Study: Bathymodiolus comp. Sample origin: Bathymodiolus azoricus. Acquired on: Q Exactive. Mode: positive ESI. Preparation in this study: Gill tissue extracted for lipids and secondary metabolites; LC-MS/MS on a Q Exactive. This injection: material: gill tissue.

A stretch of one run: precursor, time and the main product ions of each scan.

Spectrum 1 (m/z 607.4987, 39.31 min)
341.2361;100 | 359.2464;60 | 323.2233;24 | 66.9751;14 | 342.2406;10 | 59.0498;9 | 90.9770;4 | 57.0707;4 | 89.0603;4

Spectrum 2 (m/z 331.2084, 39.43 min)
331.2089;100 | 269.2667;83 | 302.8669;23 | 258.8771;20 | 98.9846;17 | 268.2634;14 | 270.2698;13 | 284.8564;6 | 240.8657;3

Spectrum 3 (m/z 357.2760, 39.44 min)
296.2946;100 | 342.2394;11 | 296.2241;8 | 297.2986;6 | 57.0706;4 | 69.0705;3 | 271.8892;3 | 81.0706;3

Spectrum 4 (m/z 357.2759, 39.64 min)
296.2946;100 | 296.2246;8 | 342.2401;7 | 297.2975;6 | 57.0704;5 | 69.0705;4 | 257.0994;3

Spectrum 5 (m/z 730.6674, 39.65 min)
393.3340;100 | 184.0733;74 | 360.3234;9 | 59.0499;9 | 394.3379;8 | 90.9771;5 | 393.3837;4

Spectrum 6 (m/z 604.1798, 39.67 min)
418.2660;100 | 422.2621;84 | 420.2626;84 | 421.2653;36 | 400.2553;31 | 419.2698;28 | 404.2512;25 | 402.2504;20 | 576.1822;19 | 319.2994;17

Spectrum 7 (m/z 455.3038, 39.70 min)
409.2988;100 | 353.2726;24 | 410.3017;10 | 129.0522;7 | 59.0499;7 | 427.3100;7 | 272.2780;6 | 371.2816;5 | 86.0969;5 | 335.2603;5

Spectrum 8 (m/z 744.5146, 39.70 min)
184.0733;100 | 433.2657;23 | 744.5145;22 | 373.2091;9 | 434.2682;8 | 673.4782;6 | 435.2629;6 | 86.0968;4 | 371.1905;3 | 59.0500;3

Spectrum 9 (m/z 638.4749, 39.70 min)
301.1407;100 | 90.9773;13 | 59.0499;8 | 89.0600;4 | 355.2581;4 | 302.1432;4 | 184.0732;4 | 301.1058;3 | 301.2127;3

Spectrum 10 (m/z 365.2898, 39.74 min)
351.2740;100 | 363.1977;78 | 333.2616;18 | 352.2761;15 | 338.8007;13 | 304.2217;10 | 345.1773;10 | 361.1826;10 | 266.2475;8 | 101.0586;7

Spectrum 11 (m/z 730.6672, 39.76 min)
393.3337;100 | 184.0733;63 | 59.0497;7 | 360.3234;7 | 394.3368;7 | 86.0969;3

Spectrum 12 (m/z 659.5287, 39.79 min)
367.2517;100 | 349.2405;49 | 375.2050;42 | 385.2624;15 | 373.1951;12 | 374.2127;8 | 376.2071;7 | 393.2155;6 | 368.2562;6 | 59.0499;5

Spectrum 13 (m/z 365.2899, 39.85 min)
351.2738;100 | 363.1976;74 | 333.2611;19 | 352.2758;12 | 361.1815;10 | 338.8011;10 | 345.1770;9 | 304.2226;8 | 266.2478;8 | 101.0581;6

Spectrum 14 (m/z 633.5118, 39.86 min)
367.2517;100 | 349.2404;47 | 385.2623;13 | 377.2019;13 | 368.2549;9 | 59.0499;6 | 347.1719;5 | 69.0704;4

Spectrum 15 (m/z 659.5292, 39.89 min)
367.2518;100 | 349.2408;51 | 375.2050;39 | 385.2624;14 | 373.1981;10 | 374.2125;8 | 368.2558;7 | 376.2064;5 | 393.2155;5 | 59.0499;4

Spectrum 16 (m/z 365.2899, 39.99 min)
351.2741;100 | 363.1978;74 | 333.2609;20 | 338.8005;13 | 352.2765;11 | 361.1819;10 | 345.1766;10 | 304.2224;9 | 266.2477;8 | 101.0580;6

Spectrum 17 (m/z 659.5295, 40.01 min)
367.2516;100 | 349.2404;54 | 375.2049;44 | 385.2628;15 | 373.1947;14 | 374.2145;9 | 368.2558;8 | 376.2064;7 | 59.0499;6 | 97.1016;5

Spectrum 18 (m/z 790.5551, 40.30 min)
184.0733;100 | 790.5552;57 | 564.3618;50 | 373.2081;27 | 493.3259;18 | 59.0500;11 | 371.1941;9 | 185.0773;8 | 86.0970;7 | 90.9771;3

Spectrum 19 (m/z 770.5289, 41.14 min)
770.5287;100 | 184.0734;52 | 699.4913;23 | 475.3147;6 | 546.3499;6 | 560.3276;6 | 700.4922;4 | 348.2159;3 | 429.3108;3 | 489.2952;3

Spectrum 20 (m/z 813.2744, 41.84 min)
184.0733;100 | 324.8874;77 | 306.8767;40 | 322.8898;17 | 323.8903;15 | 312.8871;15 | 294.8762;12 | 304.8783;12 | 262.8874;11 | 305.8804;9

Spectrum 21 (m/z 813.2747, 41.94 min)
184.0734;100 | 324.8875;86 | 306.8766;45 | 322.8893;18 | 312.8880;18 | 323.8905;16 | 262.8883;14 | 304.8784;11 | 294.8766;11 | 305.8802;9

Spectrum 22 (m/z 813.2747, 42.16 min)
184.0734;100 | 324.8879;89 | 306.8765;49 | 66.8920;27 | 322.8898;23 | 323.8919;18 | 312.8884;17 | 294.8763;15 | 59.0499;14 | 304.8784;12

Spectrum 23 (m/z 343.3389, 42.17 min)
282.2429;100 | 93.0371;34 | 91.0579;25 | 105.0735;13 | 75.0267;12 | 77.0424;12 | 283.2470;9 | 282.2784;8 | 73.0475;8 | 274.8724;7

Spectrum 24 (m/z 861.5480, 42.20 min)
583.3973;100 | 301.1407;56 | 184.0735;42 | 584.3998;16 | 90.9773;5 | 302.1458;4 | 104.1072;4 | 106.1187;3

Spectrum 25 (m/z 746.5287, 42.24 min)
746.5286;100 | 675.4916;21 | 184.0734;11 | 562.3449;5 | 520.3364;5 | 449.3002;3 | 676.4952;3 | 403.2949;2 | 350.2307;2 | 476.3480;2

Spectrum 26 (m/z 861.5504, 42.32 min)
583.3968;100 | 301.1411;55 | 184.0733;43 | 584.3977;12 | 90.9773;11 | 86.0970;4 | 302.1465;4 | 526.7736;3 | 185.0768;3

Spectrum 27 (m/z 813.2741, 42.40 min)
184.0734;100 | 324.8879;74 | 306.8761;34 | 322.8914;20 | 312.8881;9 | 90.9772;8 | 59.0500;7 | 262.8865;6 | 304.8803;6 | 629.4726;6

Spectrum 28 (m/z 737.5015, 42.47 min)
737.5025;100 | 184.0735;14 | 90.9773;8 | 59.0499;3 | 691.1783;2 | 711.5825;2 | 398.2304;2 | 408.9666;2 | 170.8004;2 | 195.0511;2

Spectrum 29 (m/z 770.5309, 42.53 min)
184.0733;100 | 587.4648;42 | 86.0969;11 | 146.9818;11 | 588.4672;3 | 90.9771;3

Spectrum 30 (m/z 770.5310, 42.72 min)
184.0733;100 | 587.4643;52 | 86.0970;14 | 146.9821;10 | 586.4504;9 | 90.9769;5 | 588.4662;4

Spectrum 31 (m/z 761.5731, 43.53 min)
761.5743;100 | 184.0735;15 | 90.9771;9 | 59.0498;7 | 491.3277;2 | 402.1002;2 | 434.8484;2 | 342.2434;2 | 179.8708;2

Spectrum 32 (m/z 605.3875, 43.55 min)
605.3866;100 | 59.0498;2 | 90.9774;2 | 368.7758;2 | 69.0704;2 | 97.0653;1 | 109.1013;1 | 553.0471;1 | 133.0859;1 | 96.0893;1

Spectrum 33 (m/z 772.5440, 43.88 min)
772.5439;100 | 701.5069;24 | 184.0734;11 | 546.3511;6 | 562.3455;5 | 475.3148;5 | 429.3094;3 | 350.2299;3 | 702.5071;3 | 491.3097;2

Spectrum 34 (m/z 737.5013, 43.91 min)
737.5015;100 | 184.0741;10 | 90.9771;7 | 59.0498;2 | 310.1605;2 | 284.0244;2 | 57.9543;2 | 115.9211;2

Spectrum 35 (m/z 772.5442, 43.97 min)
772.5446;100 | 184.0734;52 | 701.5078;22 | 546.3505;5 | 562.3486;5 | 475.3139;4 | 702.5138;3 | 59.0499;3 | 429.3090;3 | 86.0971;2

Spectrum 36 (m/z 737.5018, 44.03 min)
737.5014;100 | 184.0730;14 | 90.9772;9 | 59.0498;3 | 719.2201;3 | 330.2417;2 | 74.9798;2 | 80.9487;2

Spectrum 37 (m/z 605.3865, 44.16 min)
605.3862;100 | 90.9768;5 | 242.9973;1 | 59.0499;1 | 181.9299;1 | 78.9832;1

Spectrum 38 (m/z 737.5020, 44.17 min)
737.5023;100 | 184.0733;16 | 90.9774;4 | 441.0149;2 | 729.9740;2 | 539.7402;2 | 353.7176;2 | 63.0494;2 | 219.0148;2 | 113.0972;2

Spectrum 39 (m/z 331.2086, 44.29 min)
331.2088;100 | 269.2666;77 | 302.8668;26 | 258.8770;23 | 98.9846;13 | 268.2632;12 | 270.2698;10 | 284.8561;8 | 240.8664;4 | 303.8673;3

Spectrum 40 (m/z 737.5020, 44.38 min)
737.5031;100 | 184.0731;13 | 90.9771;4 | 59.0500;3 | 86.0975;2 | 386.1318;2 | 80.9486;2 | 124.1342;2 | 170.0853;2 | 74.0625;1

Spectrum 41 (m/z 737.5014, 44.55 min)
737.5012;100 | 184.0741;11 | 90.9773;10 | 80.9486;2 | 156.0752;2 | 431.7713;2 | 59.0498;2 | 210.9461;2 | 75.9111;2

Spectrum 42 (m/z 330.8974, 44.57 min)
269.2667;100 | 302.8669;21 | 258.8772;17 | 98.9846;15 | 268.2634;15 | 270.2699;10 | 284.8566;6

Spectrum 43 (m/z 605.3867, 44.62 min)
605.3862;100 | 90.9768;2 | 525.3087;2 | 390.9888;1 | 59.0499;1 | 366.7770;1 | 308.2933;1 | 293.2076;1 | 57.0705;1 | 333.9841;1

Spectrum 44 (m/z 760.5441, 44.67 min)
760.5441;100 | 184.0729;53 | 689.5074;27 | 90.9771;6 | 463.3155;5 | 562.3478;5 | 59.0498;4 | 392.9323;4 | 288.0175;3 | 500.6992;3

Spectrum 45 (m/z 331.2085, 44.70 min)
331.2088;100 | 269.2666;80 | 302.8667;23 | 258.8770;20 | 98.9845;15 | 268.2632;12 | 270.2698;11 | 284.8559;6 | 240.8661;4

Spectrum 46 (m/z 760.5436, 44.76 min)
760.5447;100 | 184.0733;57 | 66.8864;19 | 689.5064;13 | 59.0498;11 | 90.9770;11 | 66.8903;7 | 621.3588;3 | 192.0327;3 | 707.6519;3

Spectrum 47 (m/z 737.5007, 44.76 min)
737.5024;100 | 184.0742;11 | 90.9773;8 | 59.0500;3 | 80.9485;3 | 456.0250;2 | 223.8422;2 | 491.3123;2 | 69.0708;2 | 531.9829;2

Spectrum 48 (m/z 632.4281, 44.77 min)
449.3751;100 | 206.0416;28 | 59.0500;20 | 90.9771;8 | 450.3783;8 | 364.7817;6 | 477.7854;5 | 89.0600;5 | 463.3982;5 | 102.0665;4

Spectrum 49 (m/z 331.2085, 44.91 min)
331.2085;100 | 269.2664;79 | 302.8666;22 | 258.8768;20 | 98.9845;14 | 268.2631;13 | 270.2695;11 | 284.8561;7 | 240.8663;3

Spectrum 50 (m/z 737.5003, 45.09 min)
737.5024;100 | 90.9771;4 | 262.2522;4 | 184.0735;4 | 59.0499;3 | 591.6500;3 | 360.6975;2 | 367.6519;2 | 245.2490;2 | 328.4000;2

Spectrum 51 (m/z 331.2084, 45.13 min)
331.2087;100 | 269.2666;80 | 302.8668;22 | 258.8770;19 | 98.9846;15 | 270.2697;12 | 268.2633;11 | 284.8559;6 | 240.8663;3 | 303.8681;2

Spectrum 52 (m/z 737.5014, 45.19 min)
737.5030;100 | 90.9770;4 | 184.0741;4 | 59.0500;2 | 95.0857;2 | 197.0154;2 | 285.7769;2 | 251.9805;2 | 166.0910;2 | 543.5778;2

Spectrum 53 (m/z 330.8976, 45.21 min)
269.2666;100 | 302.8668;19 | 258.8770;18 | 98.9846;15 | 268.2633;15 | 270.2698;10 | 284.8563;5 | 240.8662;3

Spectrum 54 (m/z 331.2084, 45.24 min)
331.2088;100 | 269.2667;75 | 302.8669;25 | 258.8771;20 | 98.9846;17 | 270.2699;12 | 268.2635;10 | 284.8565;7 | 240.8667;3 | 303.8665;2

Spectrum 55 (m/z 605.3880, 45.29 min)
605.3859;100 | 90.9769;5 | 308.2934;2 | 366.7767;2 | 559.9476;1 | 337.8415;1 | 165.0055;1 | 184.0740;1

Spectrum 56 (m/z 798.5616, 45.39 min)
184.0733;100 | 798.5599;69 | 727.5214;15 | 588.3599;6 | 475.3137;6 | 90.9771;3

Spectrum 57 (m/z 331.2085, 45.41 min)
331.2087;100 | 269.2666;81 | 302.8668;24 | 258.8770;19 | 98.9845;15 | 268.2632;12 | 270.2698;11 | 284.8558;6 | 240.8667;4 | 303.8671;2

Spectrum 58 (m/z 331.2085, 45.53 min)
331.2088;100 | 269.2667;82 | 302.8668;22 | 258.8771;21 | 98.9846;14 | 268.2633;12 | 270.2697;12 | 284.8562;7 | 240.8664;3

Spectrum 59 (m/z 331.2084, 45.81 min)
331.2087;100 | 269.2665;76 | 302.8667;25 | 258.8770;21 | 98.9845;16 | 270.2696;12 | 268.2633;12 | 284.8560;7 | 240.8667;4

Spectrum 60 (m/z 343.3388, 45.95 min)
282.2428;100 | 93.0371;40 | 91.0579;31 | 105.0734;18 | 77.0423;14 | 75.0267;12 | 282.2785;9 | 283.2461;9 | 208.8763;8 | 73.0474;8

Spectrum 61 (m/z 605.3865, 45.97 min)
605.3858;100 | 66.9954;10 | 90.9769;2 | 80.9482;2 | 364.7779;1 | 81.0699;1 | 459.8901;1 | 74.9811;1 | 340.8646;1

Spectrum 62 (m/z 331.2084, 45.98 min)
331.2087;100 | 269.2666;82 | 302.8668;26 | 258.8769;22 | 98.9845;14 | 268.2633;12 | 270.2696;11 | 284.8560;7 | 240.8661;4

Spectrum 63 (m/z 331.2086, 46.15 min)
331.2087;100 | 269.2666;83 | 302.8667;24 | 258.8770;20 | 98.9845;16 | 270.2697;12 | 268.2633;12 | 284.8562;7 | 240.8665;4

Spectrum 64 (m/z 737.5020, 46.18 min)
737.5026;100 | 90.9772;7 | 184.0739;4 | 59.0500;2 | 623.6881;2 | 648.4086;2 | 358.8275;2 | 255.7308;2 | 406.9923;2 | 255.0950;2

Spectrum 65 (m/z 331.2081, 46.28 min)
331.2086;100 | 269.2665;83 | 302.8666;24 | 258.8769;20 | 98.9845;14 | 270.2696;12 | 268.2633;11 | 284.8558;6 | 240.8663;4

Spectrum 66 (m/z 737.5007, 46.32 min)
737.5018;100 | 90.9772;9 | 59.0498;5 | 184.0746;2 | 375.1148;2 | 80.9480;2 | 375.3482;2

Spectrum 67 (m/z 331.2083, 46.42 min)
331.2087;100 | 269.2666;79 | 302.8669;25 | 258.8770;20 | 98.9845;15 | 268.2632;12 | 270.2697;11 | 284.8560;7 | 240.8662;4 | 303.8676;2

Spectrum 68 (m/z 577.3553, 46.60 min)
577.3528;100 | 497.2759;9 | 90.9767;4 | 272.8716;4 | 487.3254;3 | 505.3290;2 | 59.0497;2 | 341.7977;2 | 343.7078;2 | 157.0540;2

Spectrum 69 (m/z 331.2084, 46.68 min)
331.2088;100 | 269.2667;83 | 302.8668;26 | 258.8771;22 | 98.9845;17 | 268.2634;13 | 270.2697;12 | 284.8567;7 | 240.8665;4 | 303.8688;3

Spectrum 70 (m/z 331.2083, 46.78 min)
331.2086;100 | 269.2665;73 | 302.8666;24 | 258.8769;20 | 98.9845;14 | 270.2697;11 | 268.2632;11 | 284.8559;6 | 240.8663;4

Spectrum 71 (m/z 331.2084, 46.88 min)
331.2089;100 | 269.2667;84 | 302.8669;23 | 258.8771;19 | 98.9846;15 | 270.2698;12 | 268.2633;12 | 284.8562;6 | 240.8661;3 | 303.8684;3

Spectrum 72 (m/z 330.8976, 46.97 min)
269.2665;100 | 302.8666;22 | 258.8769;17 | 98.9845;15 | 268.2632;15 | 270.2696;10 | 284.8559;6 | 240.8662;3

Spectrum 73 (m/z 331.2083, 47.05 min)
331.2088;100 | 269.2667;86 | 302.8667;24 | 258.8770;21 | 98.9846;15 | 268.2633;12 | 270.2699;11 | 284.8558;6 | 240.8670;4 | 303.8676;3

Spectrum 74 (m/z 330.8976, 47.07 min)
269.2666;100 | 302.8668;21 | 258.8770;18 | 268.2632;15 | 98.9845;15 | 270.2696;10 | 284.8560;6

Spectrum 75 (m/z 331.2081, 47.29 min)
331.2087;100 | 269.2666;79 | 302.8668;24 | 258.8769;21 | 98.9846;16 | 270.2699;12 | 268.2631;12 | 284.8560;6 | 240.8661;3 | 303.8671;3

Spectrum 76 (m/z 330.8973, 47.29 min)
269.2666;100 | 302.8668;22 | 258.8770;18 | 98.9846;15 | 268.2633;13 | 270.2696;9 | 284.8562;6 | 240.8661;4

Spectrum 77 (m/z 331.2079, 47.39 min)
331.2087;100 | 269.2666;81 | 302.8668;23 | 258.8769;19 | 98.9845;16 | 268.2634;13 | 270.2697;12 | 284.8566;7 | 240.8662;3 | 303.8680;3

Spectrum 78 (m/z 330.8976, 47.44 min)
269.2666;100 | 302.8668;20 | 258.8771;17 | 98.9846;16 | 268.2632;14 | 270.2699;10 | 284.8557;5 | 240.8660;3

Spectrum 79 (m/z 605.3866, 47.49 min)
605.3883;100 | 90.9772;5 | 293.2086;2 | 364.7803;2 | 80.9483;2 | 256.8343;1 | 226.0120;1 | 110.9818;1 | 193.9880;1 | 138.0795;1

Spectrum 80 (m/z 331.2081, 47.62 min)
331.2086;100 | 269.2665;79 | 302.8666;21 | 258.8768;19 | 98.9845;16 | 270.2697;13 | 268.2631;12 | 284.8559;6 | 240.8658;3

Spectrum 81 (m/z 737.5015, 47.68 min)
737.5031;100 | 90.9771;4 | 59.0499;3 | 566.3029;2 | 230.2737;2 | 685.4744;2 | 59.9023;2 | 495.1691;2 | 95.0861;2 | 142.1692;2

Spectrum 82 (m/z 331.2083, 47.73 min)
331.2088;100 | 269.2667;82 | 302.8668;23 | 258.8771;20 | 98.9846;14 | 268.2633;12 | 270.2697;12 | 284.8559;6 | 240.8665;4

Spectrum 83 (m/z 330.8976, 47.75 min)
269.2666;100 | 302.8667;22 | 258.8769;19 | 98.9846;15 | 268.2632;14 | 270.2698;9 | 284.8558;7 | 240.8663;4

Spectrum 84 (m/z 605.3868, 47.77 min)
605.3865;100 | 90.9771;3 | 59.0498;3 | 293.2092;2 | 572.7881;1 | 550.8159;1 | 89.0600;1 | 313.2703;1 | 187.1112;1 | 85.1017;1

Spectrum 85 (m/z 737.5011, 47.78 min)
737.5020;100 | 67.0604;13 | 90.9772;9 | 648.6182;2 | 368.1804;2 | 489.4420;2 | 596.2118;2 | 196.1593;2 | 133.8221;2 | 509.1072;2

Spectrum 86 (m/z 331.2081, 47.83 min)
331.2087;100 | 269.2666;80 | 302.8667;26 | 258.8770;23 | 98.9846;15 | 270.2697;11 | 268.2632;11 | 284.8559;6 | 240.8663;4

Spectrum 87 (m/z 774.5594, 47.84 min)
774.5592;100 | 703.5220;18 | 184.0732;14 | 548.3660;6 | 562.3447;6 | 477.3293;5 | 704.5237;3 | 431.3265;3 | 350.2313;2 | 59.0498;2

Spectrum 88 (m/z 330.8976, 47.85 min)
269.2666;100 | 302.8669;22 | 258.8770;18 | 98.9846;16 | 268.2633;14 | 270.2697;9 | 284.8562;6 | 240.8661;3

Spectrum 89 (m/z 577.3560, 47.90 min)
577.3516;100 | 497.2826;8 | 90.9772;4 | 487.3236;3 | 505.3339;2 | 272.8724;2 | 475.6723;2 | 458.8168;2 | 81.0706;2 | 161.9742;2

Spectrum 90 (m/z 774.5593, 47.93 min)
774.5594;100 | 703.5225;18 | 184.0732;11 | 548.3653;6 | 562.3458;4 | 477.3309;4 | 704.5222;3 | 431.3253;3 | 350.2311;2 | 504.3766;2

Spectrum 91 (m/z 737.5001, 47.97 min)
737.5015;100 | 90.9769;7 | 184.0739;4 | 280.6943;2 | 59.0499;2 | 422.2117;2 | 70.8820;2 | 174.7889;2

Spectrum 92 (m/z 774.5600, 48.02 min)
774.5599;100 | 184.0733;34 | 703.5224;19 | 548.3633;6 | 59.0499;5 | 562.3474;4 | 477.3307;4 | 491.3086;2 | 431.3271;2 | 185.0779;2

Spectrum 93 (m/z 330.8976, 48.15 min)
269.2666;100 | 302.8668;23 | 258.8770;20 | 268.2634;14 | 98.9845;13 | 270.2699;9 | 284.8559;7 | 240.8663;3

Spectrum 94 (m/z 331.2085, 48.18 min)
331.2087;100 | 269.2666;82 | 302.8668;25 | 258.8771;22 | 98.9845;15 | 268.2632;13 | 270.2696;12 | 284.8560;6 | 240.8660;4

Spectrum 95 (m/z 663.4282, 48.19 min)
663.4286;100 | 90.9774;5 | 59.0499;4 | 614.4063;3 | 80.9483;3 | 472.0623;2 | 95.9791;2 | 164.9584;2 | 51.0069;2 | 153.9382;2

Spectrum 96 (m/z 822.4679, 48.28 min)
312.1654;100 | 639.4898;41 | 184.0735;28 | 566.3926;27 | 360.1849;25 | 596.3982;15 | 86.0969;13 | 342.1774;11 | 90.9771;11 | 248.2369;8

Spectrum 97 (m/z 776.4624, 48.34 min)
312.1660;100 | 184.0732;30 | 566.3920;27 | 342.1764;21 | 248.2368;19 | 360.1880;19 | 596.4038;13 | 331.1605;9 | 578.3901;7 | 313.1694;7

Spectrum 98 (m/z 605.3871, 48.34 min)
605.3861;100 | 90.9770;2 | 80.9484;2 | 59.0498;2 | 293.2081;1 | 294.2122;1 | 389.1644;1 | 467.4441;1 | 150.1433;1

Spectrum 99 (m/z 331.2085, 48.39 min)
331.2087;100 | 269.2666;87 | 302.8667;25 | 258.8769;22 | 98.9845;15 | 268.2633;13 | 270.2697;13 | 284.8562;7 | 240.8660;4

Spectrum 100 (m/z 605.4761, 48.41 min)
605.4746;100 | 90.9771;15 | 59.0498;6 | 366.7735;4 | 293.2123;4 | 294.2104;3 | 147.8824;3 | 369.0741;3 | 339.2107;3 | 167.0951;3
